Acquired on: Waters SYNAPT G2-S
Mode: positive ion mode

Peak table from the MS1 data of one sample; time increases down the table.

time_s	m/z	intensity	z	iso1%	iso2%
494	153.139	3.6e2	-	-	-
494	489.286	3.6e2	-	-	-
498	474.259	1.2e3	-	-	-
498	331.206	1.1e3	-	-	-
498	609.788	9.8e2	-	-	-
498	843.667	9.7e2	-	-	-
498	347.265	7.3e2	-	-	-
498	227.223	5.8e2	-	-	-
498	331.193	5.7e2	-	-	-
498	172.133	4.6e2	-	-	-
498	379.135	4.0e2	-	-	-
502	787.594	8.8e2	-	-	-
502	829.674	8.5e2	-	-	-
502	457.275	8.2e2	-	-	-
502	125.109	8.1e2	-	-	-
502	796.900	7.8e2	2	81	-
502	157.134	7.4e2	-	-	-
502	276.191	6.9e2	-	-	-
502	445.266	5.1e2	-	-	-
502	214.252	4.9e2	-	-	-
506	229.154	1.3e3	-	-	-
506	228.171	1.1e3	-	-	-
506	759.568	8.9e2	-	-	-
506	266.159	7.8e2	-	-	-
506	206.152	6.6e2	-	-	-
506	840.633	5.5e2	-	-	-
506	231.084	5.4e2	-	-	-
506	242.187	5.3e2	-	-	-
506	506.276	5.1e2	-	-	-
506	277.192	5.0e2	-	-	-
506	764.215	3.9e2	-	-	-
511	845.706	1.1e3	-	-	-
511	209.201	7.8e2	-	-	-
511	312.227	7.5e2	-	-	-
511	163.115	5.7e2	-	-	-
511	305.186	5.6e2	-	-	-
511	776.574	4.6e2	-	-	-
511	607.466	4.5e2	-	-	-
511	228.100	4.3e2	-	-	-
514	590.812	1.4e3	2	111	-
514	789.635	1.2e3	-	-	-
514	830.667	9.8e2	-	-	-
514	209.129	9.4e2	-	-	-
514	285.144	9.4e2	-	-	-
514	375.224	8.6e2	-	-	-
514	290.175	8.3e2	-	-	-
514	775.615	7.8e2	-	-	-
514	225.160	6.7e2	-	-	-
514	585.352	6.6e2	-	-	-
514	357.200	6.6e2	-	-	-
514	430.240	6.6e2	-	-	-
514	351.099	6.5e2	-	-	-
514	339.191	5.5e2	-	-	-
514	242.284	5.5e2	-	-	-
514	347.172	5.0e2	-	-	-
514	205.155	4.9e2	-	-	-
519	319.148	1.2e3	-	-	-
519	252.123	1.2e3	-	-	-
519	340.223	9.1e2	-	-	-
519	172.097	9.0e2	-	-	-
519	815.631	9.0e2	-	-	-
519	343.015	8.9e2	-	-	-
519	239.149	8.9e2	-	-	-
519	252.195	8.6e2	-	-	-
519	831.663	8.4e2	-	-	-
519	350.228	7.7e2	-	-	-
519	168.067	7.0e2	-	-	-
519	166.159	6.9e2	-	-	-
519	166.086	6.7e2	-	-	-
519	607.391	5.9e2	-	-	-
523	149.023	1.3e3	-	-	-
523	127.073	1.1e3	-	-	-
523	294.207	9.3e2	-	-	-
523	146.081	8.3e2	-	-	-
523	569.305	8.1e2	-	-	-
523	369.382	7.6e2	-	-	-
523	269.267	7.4e2	-	-	-
523	218.186	7.3e2	-	-	-
523	223.063	6.3e2	-	-	-
523	427.388	5.8e2	-	-	-
523	544.280	5.7e2	-	-	-
523	197.127	5.4e2	-	-	-
523	551.501	4.6e2	-	-	-
526	443.247	1.3e3	-	-	-
526	195.122	9.7e2	-	-	-
526	225.144	8.9e2	-	-	-
526	208.133	8.2e2	-	-	-
526	416.035	7.9e2	-	-	-
526	269.149	7.9e2	-	-	-
526	515.535	7.4e2	-	-	-
526	489.052	6.9e2	-	-	-
526	210.185	6.8e2	-	-	-
526	283.263	6.6e2	-	-	-
526	281.186	5.6e2	-	-	-
526	149.060	5.5e2	-	-	-
526	348.156	5.4e2	-	-	-
526	506.313	5.1e2	-	-	-
526	186.073	4.5e2	-	-	-
531	207.032	1.3e3	-	-	-
531	204.113	1.3e3	-	-	-
531	788.611	9.1e2	-	-	-
531	842.668	8.9e2	-	-	-
531	787.606	8.2e2	-	-	-
531	340.226	7.5e2	-	-	-
531	811.596	7.1e2	-	-	-
531	135.044	6.4e2	-	-	-
531	363.308	5.8e2	-	-	-
531	155.118	5.6e2	-	-	-
531	207.122	5.5e2	-	-	-
531	485.302	5.4e2	-	-	-
531	264.196	4.8e2	-	-	-
531	170.128	4.0e2	-	-	-
535	307.200	1.3e3	-	-	-
535	276.142	1.2e3	-	-	-
535	177.112	1.1e3	-	-	-
535	801.633	1.1e3	1	62	-
535	431.086	1.1e3	-	-	-
535	206.117	9.1e2	-	-	-
535	206.129	7.5e2	-	-	-
535	152.070	7.3e2	-	-	-
535	445.260	6.3e2	-	-	-
535	613.156	4.4e2	-	-	-
540	266.998	1.1e3	-	-	-
540	365.276	1.0e3	-	-	-
540	225.128	9.4e2	-	-	-
540	475.150	7.5e2	-	-	-
540	417.033	7.1e2	-	-	-
540	199.180	6.5e2	-	-	-
540	298.149	6.4e2	-	-	-
540	761.604	5.7e2	-	-	-
543	138.091	1.2e3	-	-	-
543	701.413	1.1e3	-	-	-
543	592.831	1.1e3	2	98	-
543	789.624	1.1e3	1	65	-
543	353.210	9.7e2	-	-	-
543	520.330	8.2e2	-	-	-
543	404.284	8.1e2	-	-	-
543	702.402	7.9e2	-	-	-
543	193.126	7.5e2	-	-	-
543	380.293	6.9e2	-	-	-
543	384.220	5.8e2	-	-	-
543	399.355	5.2e2	-	-	-
543	571.305	4.6e2	-	-	-
548	813.631	1.0e3	-	-	-
548	844.686	9.6e2	-	-	-
548	750.519	8.7e2	-	-	-
548	140.143	8.2e2	-	-	-
548	551.328	7.9e2	-	-	-
548	251.149	7.3e2	-	-	-
548	221.138	7.2e2	-	-	-
548	214.252	6.5e2	-	-	-
548	539.278	4.0e2	-	-	-
552	371.224	1.4e3	-	-	-
552	157.170	1.0e3	-	-	-
552	270.181	9.9e2	-	-	-
552	832.684	9.8e2	-	-	-
552	326.965	9.2e2	-	-	-
552	283.049	8.7e2	-	-	-
552	786.599	8.4e2	-	-	-
552	271.078	7.5e2	-	-	-
552	827.642	7.4e2	-	-	-
552	839.623	7.0e2	-	-	-
552	268.977	6.3e2	-	-	-
552	157.133	6.0e2	-	-	-
552	383.246	5.9e2	-	-	-
552	477.298	5.6e2	-	-	-
552	146.118	5.0e2	-	-	-
552	124.112	4.2e2	-	-	-
555	240.170	1.2e3	-	-	-
555	170.136	1.1e3	-	-	-
555	195.112	1.0e3	-	-	-
555	132.102	1.0e3	-	-	-
555	352.221	9.1e2	-	-	-
555	189.135	6.2e2	-	-	-
555	349.186	5.4e2	-	-	-
560	311.197	9.0e2	-	-	-
560	845.683	8.7e2	-	-	-
560	504.105	8.4e2	-	-	-
560	296.168	7.8e2	-	-	-
564	241.154	1.2e3	-	-	-
564	787.619	1.0e3	-	-	-
564	203.149	9.0e2	-	-	-
564	292.189	8.2e2	-	-	-
564	835.591	7.7e2	-	-	-
564	371.323	7.0e2	-	-	-
564	392.236	6.0e2	-	-	-
564	347.312	4.9e2	-	-	-
564	170.117	4.8e2	-	-	-
569	227.183	1.2e3	-	-	-
569	272.196	7.3e2	-	-	-
569	283.177	5.6e2	-	-	-
569	225.196	4.9e2	-	-	-
572	160.133	1.2e3	-	-	-
572	206.117	1.1e3	-	-	-
572	476.306	8.4e2	-	-	-
572	242.159	7.1e2	-	-	-
572	837.604	6.7e2	-	-	-
572	607.387	6.1e2	-	-	-
572	431.228	5.2e2	-	-	-
572	184.180	5.2e2	-	-	-
572	224.165	5.0e2	-	-	-
577	209.166	1.3e3	-	-	-
577	325.211	9.6e2	-	-	-
577	608.384	7.8e2	-	-	-
577	407.335	7.7e2	-	-	-
577	371.102	7.6e2	-	-	-
577	246.134	7.2e2	-	-	-
577	827.647	7.0e2	-	-	-
577	230.138	6.9e2	-	-	-
577	112.087	6.7e2	-	-	-
577	238.179	6.3e2	-	-	-
577	564.355	5.8e2	-	-	-
581	130.097	1.4e3	-	-	-
581	723.510	7.2e2	-	-	-
584	221.084	1.2e3	-	-	-
584	303.118	9.7e2	-	-	-
584	437.310	8.9e2	-	-	-
584	458.221	8.9e2	-	-	-
584	180.102	7.9e2	-	-	-
584	184.169	6.4e2	-	-	-
584	225.159	5.5e2	-	-	-
584	234.185	5.4e2	-	-	-
584	774.589	4.8e2	-	-	-
589	364.121	1.2e3	-	-	-
589	210.157	8.9e2	-	-	-
589	210.111	5.5e2	-	-	-
589	635.346	5.3e2	-	-	-
593	519.177	1.3e3	-	-	-
593	401.236	1.2e3	-	-	-
593	688.203	1.1e3	-	-	-
593	495.260	9.6e2	-	-	-
593	445.262	9.4e2	-	-	-
593	353.215	9.0e2	-	-	-
593	269.149	8.8e2	-	-	-
593	384.221	7.3e2	-	-	-
593	206.137	7.0e2	-	-	-
593	481.224	6.7e2	-	-	-
593	170.129	4.9e2	-	-	-
598	152.107	9.9e2	-	-	-
598	222.132	9.4e2	-	-	-
598	227.200	7.1e2	-	-	-
598	310.185	6.9e2	-	-	-
598	434.212	6.8e2	-	-	-
598	459.472	6.3e2	-	-	-
598	759.558	6.2e2	-	-	-
598	250.190	5.8e2	-	-	-
601	493.729	1.1e3	-	-	-
601	247.183	1.0e3	-	-	-
601	357.209	1.0e3	-	-	-
601	558.361	8.5e2	-	-	-
601	600.464	7.6e2	-	-	-
601	111.092	6.9e2	-	-	-
601	537.165	6.5e2	-	-	-
606	652.858	1.2e3	2	61	-
606	696.355	1.1e3	-	-	-
606	200.128	1.0e3	-	-	-
606	103.956	7.3e2	-	-	-
606	358.249	6.1e2	-	-	-
606	751.564	5.9e2	-	-	-
610	303.211	6.8e2	-	-	-
610	271.200	5.7e2	-	-	-
610	808.418	5.6e2	-	-	-
610	843.665	5.2e2	-	-	-
610	168.067	5.0e2	-	-	-
614	770.369	8.8e2	-	-	-
614	707.349	8.5e2	2	83	-
614	296.170	8.1e2	-	-	-
614	146.092	7.0e2	-	-	-
614	155.118	6.9e2	-	-	-
614	541.263	6.7e2	-	-	-
614	617.345	6.6e2	-	-	-
614	499.752	6.0e2	-	-	-
614	268.977	5.1e2	-	-	-
618	840.428	1.1e3	-	-	-
618	205.154	8.1e2	-	-	-
618	591.818	6.9e2	-	-	-
622	382.090	8.4e2	-	-	-
622	446.134	8.3e2	-	-	-
622	789.611	7.3e2	-	-	-
622	281.191	6.8e2	-	-	-
622	785.369	5.7e2	-	-	-
627	522.287	1.2e3	-	-	-
627	475.150	1.0e3	-	-	-
627	455.281	8.6e2	-	-	-
627	243.142	6.5e2	-	-	-
627	607.386	5.2e2	-	-	-
631	666.242	7.9e2	-	-	-
631	760.396	6.9e2	-	-	-
631	585.139	6.4e2	-	-	-
636	314.170	1.2e3	-	-	-
636	231.251	1.0e3	-	-	-
636	275.207	8.4e2	-	-	-
636	476.273	8.3e2	-	-	-
636	251.150	7.7e2	-	-	-
636	721.705	7.5e2	-	-	-
636	206.137	5.0e2	-	-	-
639	763.206	1.1e3	-	-	-
639	688.204	1.1e3	-	-	-
639	159.113	1.0e3	-	-	-
639	483.109	6.5e2	-	-	-
643	369.383	6.9e2	-	-	-
643	520.327	6.7e2	-	-	-
643	259.282	6.0e2	-	-	-
648	556.824	9.3e2	-	-	-
648	172.108	8.2e2	-	-	-
648	544.281	8.2e2	-	-	-
648	212.164	5.6e2	-	-	-
651	237.159	1.3e3	-	-	-
651	307.201	1.3e3	-	-	-
651	743.056	1.1e3	-	-	-
651	340.540	1.1e3	-	-	-
651	256.129	9.4e2	-	-	-
651	184.170	9.4e2	-	-	-
651	103.955	9.3e2	-	-	-
651	325.210	8.6e2	-	-	-
651	427.387	8.2e2	-	-	-
651	292.190	6.3e2	-	-	-
656	787.607	1.1e3	-	-	-
656	400.216	1.0e3	-	-	-
656	124.087	1.0e3	-	-	-
656	283.174	9.9e2	-	-	-
656	550.336	7.3e2	-	-	-
656	216.122	6.9e2	-	-	-
656	166.159	6.6e2	-	-	-
656	120.102	4.9e2	-	-	-
660	357.220	1.4e3	-	-	-
665	704.197	1.4e3	-	-	-
665	251.164	1.3e3	-	-	-
665	250.093	1.3e3	-	-	-
665	637.804	9.7e2	-	-	-
665	346.243	7.5e2	-	-	-
665	416.035	6.5e2	-	-	-
668	696.553	1.3e3	-	-	-
668	415.252	1.3e3	-	-	-
668	441.219	1.2e3	-	-	-
668	385.171	1.1e3	-	-	-
668	541.112	1.0e3	-	-	-
668	434.212	9.7e2	-	-	-
668	195.157	9.2e2	-	-	-
668	513.118	9.1e2	-	-	-
672	319.160	1.4e3	-	-	-
672	228.170	1.0e3	-	-	-
672	381.721	9.9e2	-	-	-
672	212.200	8.2e2	-	-	-
672	632.329	7.2e2	-	-	-
672	489.284	4.9e2	-	-	-
681	371.263	1.0e3	-	-	-
686	176.126	1.2e3	-	-	-
686	787.376	1.2e3	-	-	-
686	793.032	1.1e3	-	-	-
686	785.029	1.0e3	-	-	-
686	571.307	8.5e2	-	-	-
689	174.123	1.0e3	-	-	-
694	197.644	1.4e3	-	-	-
694	414.754	1.3e3	-	-	-
694	371.226	1.1e3	-	-	-
694	129.139	1.0e3	-	-	-
694	810.424	8.5e2	-	-	-
694	836.429	7.5e2	-	-	-
698	576.302	1.3e3	-	-	-
698	753.808	1.0e3	-	-	-
698	497.267	1.0e3	-	-	-
698	780.714	9.3e2	-	-	-
701	279.683	1.3e3	-	-	-
701	785.700	1.3e3	-	-	-
701	695.947	1.2e3	-	-	-
701	849.423	1.1e3	-	-	-
706	768.393	1.3e3	-	-	-
706	390.184	1.2e3	-	-	-
706	440.757	1.2e3	-	-	-
706	412.247	1.1e3	-	-	-
706	832.073	1.1e3	-	-	-
706	697.378	8.4e2	-	-	-
710	272.196	1.0e3	-	-	-
710	402.280	9.4e2	-	-	-
710	494.015	9.2e2	-	-	-
715	425.238	1.4e3	-	-	-
715	765.400	1.3e3	-	-	-
715	780.371	1.1e3	-	-	-
715	383.229	1.0e3	-	-	-
715	776.394	1.0e3	-	-	-
715	563.816	9.7e2	-	-	-
715	272.170	8.9e2	-	-	-
719	111.092	1.3e3	-	-	-
719	158.951	1.3e3	-	-	-
719	767.407	1.2e3	-	-	-
719	116.070	1.2e3	-	-	-
719	822.430	1.2e3	-	-	-
719	767.730	1.2e3	-	-	-
719	408.232	1.1e3	-	-	-
719	750.376	1.1e3	-	-	-
719	803.905	9.8e2	-	-	-
724	508.758	9.1e2	-	-	-
727	834.415	1.3e3	-	-	-
727	780.048	1.3e3	-	-	-
727	645.346	1.2e3	-	-	-
727	658.002	1.2e3	-	-	-
731	653.347	1.2e3	-	-	-
731	835.405	1.2e3	-	-	-
731	588.298	1.2e3	-	-	-
